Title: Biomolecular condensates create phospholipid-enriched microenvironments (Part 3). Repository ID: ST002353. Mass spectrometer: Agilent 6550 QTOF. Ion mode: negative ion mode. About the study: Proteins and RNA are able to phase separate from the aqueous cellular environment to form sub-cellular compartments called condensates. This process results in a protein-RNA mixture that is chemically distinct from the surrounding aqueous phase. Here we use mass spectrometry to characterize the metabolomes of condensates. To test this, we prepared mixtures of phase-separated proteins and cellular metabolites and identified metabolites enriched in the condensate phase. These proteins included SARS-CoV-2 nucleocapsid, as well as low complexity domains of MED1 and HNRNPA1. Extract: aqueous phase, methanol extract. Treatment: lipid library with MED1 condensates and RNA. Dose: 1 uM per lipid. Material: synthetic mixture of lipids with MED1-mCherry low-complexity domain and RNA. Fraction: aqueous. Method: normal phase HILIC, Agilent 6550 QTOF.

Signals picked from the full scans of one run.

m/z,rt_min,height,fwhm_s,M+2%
1094.928,0.28,2.7e3,21,-
1024.979,0.31,3.0e3,19,-
824.980,0.33,3.4e3,7,-
1265.978,0.40,2.5e3,13,-
994.936,0.49,3.2e3,19,-
98.955,0.49,2.9e3,8,-
405.024,0.61,3.6e4,5,-
424.034,0.61,3.6e4,4,-
99.009,0.61,3.2e4,7,-
126.905,0.61,3.2e4,8,-
100.934,0.61,2.8e4,5,-
180.990,0.63,2.5e4,4,-
157.123,0.64,3.5e4,15,-
220.989,0.64,3.0e4,15,-
276.999,0.64,2.9e4,13,-
142.996,0.64,2.8e4,10,-
352.216,0.66,3.3e4,13,-
277.180,0.66,3.2e4,14,-
171.139,0.66,3.2e4,14,-
170.993,0.66,3.1e4,9,-
171.068,0.66,2.8e4,8,-
168.989,0.68,3.6e4,15,-
192.991,0.68,3.2e4,14,-
154.948,0.68,2.7e4,11,-
352.046,0.71,3.4e4,9,-
143.108,0.71,3.0e4,14,-
244.990,0.71,2.8e4,14,-
226.995,0.71,2.8e4,13,-
135.971,0.72,2.7e4,12,-
199.170,0.74,3.1e4,14,-
373.015,0.76,3.5e4,8,-
100.004,0.79,3.3e4,14,-
601.263,0.91,3.5e4,6,-
615.277,0.92,3.0e4,5,-
368.977,1.01,3.5e4,15,-
609.328,1.06,3.2e4,14,-
323.170,1.09,2.9e4,9,-
323.187,1.09,2.8e4,5,-
417.074,1.17,3.7e4,13,-
375.974,1.17,3.6e4,5,-
282.040,1.17,3.1e4,12,-
396.146,1.17,2.8e4,6,-
328.895,1.17,2.7e4,6,-
410.161,1.17,2.3e4,5,-
283.945,1.19,2.9e4,7,-
423.941,1.19,2.5e4,6,-
298.035,1.21,3.0e4,11,-
197.049,1.21,2.7e4,9,-
130.993,1.21,2.5e4,14,-
321.173,1.21,2.0e4,5,-
211.027,1.21,2.0e4,7,-
175.981,1.22,3.6e4,5,-
461.107,1.22,3.5e4,7,-
194.991,1.22,3.4e4,17,-
183.033,1.22,3.2e4,5,-
982.994,1.22,1.4e4,8,-
192.991,1.22,1.3e4,11,-
200.003,1.24,3.7e4,5,-
155.071,1.24,3.0e4,8,-
653.298,1.24,2.7e4,4,-
218.986,1.24,2.6e4,12,-
140.986,1.24,2.5e4,4,-
340.045,1.24,2.1e4,6,-
164.002,1.24,2.1e4,4,-
490.991,1.24,1.9e4,6,-
447.091,1.24,1.7e4,4,-
315.137,1.24,1.7e4,4,-
475.123,1.24,1.6e4,4,-
206.012,1.25,2.3e4,28,-
340.004,1.25,2.1e4,21,-
235.003,1.27,2.5e4,30,-
342.006,1.27,2.5e4,14,-
245.987,1.27,2.3e4,14,-
376.059,1.27,2.2e4,9,-
347.006,1.27,1.6e4,21,-
273.132,1.27,1.3e4,9,-
252.016,1.27,1.2e4,5,-
155.866,1.29,2.6e4,12,-
737.327,1.29,2.2e4,7,-
257.939,1.29,1.8e4,8,-
765.370,1.29,1.7e4,7,-
935.980,1.30,3.0e4,5,-
608.244,1.30,1.7e4,5,-
356.171,1.30,1.6e4,8,-
1209.543,1.30,1.4e4,5,-
373.013,1.30,1.4e4,26,-
415.208,1.30,1.3e4,7,-
818.487,1.32,2.7e4,7,50
1195.527,1.32,1.8e4,4,-
422.229,1.32,1.4e4,4,-
649.050,1.34,2.4e4,9,-
597.176,1.34,2.0e4,4,-
310.173,1.34,1.5e4,7,-
789.443,1.34,1.4e4,4,-
564.343,1.35,3.2e4,7,-
244.990,1.35,1.4e4,7,-
309.008,1.35,1.2e4,7,-
135.895,1.37,3.6e4,27,-
596.333,1.37,3.6e4,5,-
443.224,1.37,3.4e4,5,-
137.025,1.37,2.5e4,4,-
580.338,1.37,2.2e4,5,-
250.146,1.37,1.9e4,7,-
219.103,1.37,1.3e4,4,-
248.020,1.37,1.1e4,9,-
205.160,1.39,3.3e4,4,-
572.260,1.39,1.7e4,7,-
860.534,1.40,3.6e4,10,-
530.251,1.40,2.3e4,5,-
397.000,1.42,1.8e4,9,-
714.451,1.44,2.1e4,8,-
672.405,1.44,2.0e4,9,-
640.400,1.44,1.3e4,5,-
355.062,1.45,2.9e4,5,-
380.084,1.45,2.7e4,6,-
365.246,1.45,2.7e4,6,-
280.151,1.45,2.4e4,6,-
362.172,1.45,2.3e4,6,-
193.088,1.45,1.3e4,6,-
341.161,1.47,3.1e4,6,-
415.007,1.47,3.0e4,10,-
271.227,1.47,3.0e4,4,-
370.289,1.47,1.9e4,5,-
341.196,1.47,1.3e4,7,-
341.270,1.49,2.7e4,7,-
327.253,1.49,2.2e4,5,-
572.205,1.49,2.1e4,6,-
431.312,1.49,1.9e4,12,-
488.237,1.50,3.7e4,11,-
313.238,1.50,3.6e4,6,-
386.283,1.50,3.6e4,6,-
540.295,1.50,3.3e4,6,-
418.272,1.50,2.8e4,11,-
347.145,1.50,2.7e4,4,-
241.144,1.50,1.8e4,7,-
542.292,1.50,1.7e4,4,-
354.011,1.50,1.6e4,9,-
237.149,1.50,1.2e4,4,-
343.007,1.50,1.2e4,4,-
185.013,1.50,1.2e4,15,-
209.155,1.52,3.4e4,5,-
351.178,1.52,2.6e4,5,-
351.045,1.52,2.6e4,9,-
365.198,1.52,2.4e4,9,-
436.281,1.52,2.3e4,11,-
351.223,1.52,2.2e4,5,-
285.207,1.52,2.0e4,5,-
691.398,1.52,1.9e4,19,-
223.134,1.52,1.8e4,18,-
434.269,1.52,1.6e4,8,-
132.900,1.52,1.5e4,25,-
383.164,1.52,1.5e4,9,-
359.005,1.52,1.3e4,6,-
273.131,1.52,1.2e4,9,-
625.240,1.52,1.2e4,9,-
324.061,1.54,3.8e4,5,-
385.178,1.54,3.1e4,10,-
369.185,1.54,3.1e4,5,-
365.015,1.54,2.3e4,7,-
207.139,1.54,2.3e4,22,-
367.175,1.54,2.0e4,6,-
218.964,1.54,1.9e4,9,-
487.230,1.54,1.8e4,14,-
351.077,1.54,1.7e4,5,-
387.178,1.54,1.6e4,4,-
270.209,1.54,1.6e4,13,-
346.160,1.54,1.5e4,7,-
391.193,1.54,1.5e4,7,-
130.993,1.54,1.5e4,6,-
363.167,1.54,1.5e4,5,-
365.153,1.54,1.5e4,4,-
399.161,1.54,1.3e4,5,-
200.004,1.54,1.3e4,12,-
132.954,1.54,1.3e4,10,-
219.103,1.54,1.3e4,6,-
211.134,1.54,1.2e4,10,-
197.049,1.54,1.2e4,9,-
420.025,1.54,1.2e4,4,-
294.986,1.54,1.2e4,9,-
227.092,1.54,1.1e4,7,-
288.006,1.55,3.5e4,18,-
344.163,1.55,3.2e4,17,-
556.287,1.55,3.0e4,7,-
431.220,1.55,2.6e4,14,-
349.204,1.55,2.4e4,6,-
308.185,1.55,2.3e4,7,-
447.307,1.55,2.3e4,9,-
580.091,1.55,2.2e4,20,-
211.028,1.55,2.1e4,13,-
144.992,1.55,2.0e4,9,-
118.993,1.55,1.7e4,10,-
445.233,1.55,1.7e4,8,-
316.040,1.55,1.6e4,28,-
401.173,1.55,1.6e4,9,-
301.027,1.55,1.5e4,7,-
297.008,1.55,1.4e4,4,-
558.286,1.55,1.4e4,4,-
310.105,1.55,1.3e4,15,-
218.985,1.55,1.3e4,7,-
351.131,1.55,1.3e4,7,-
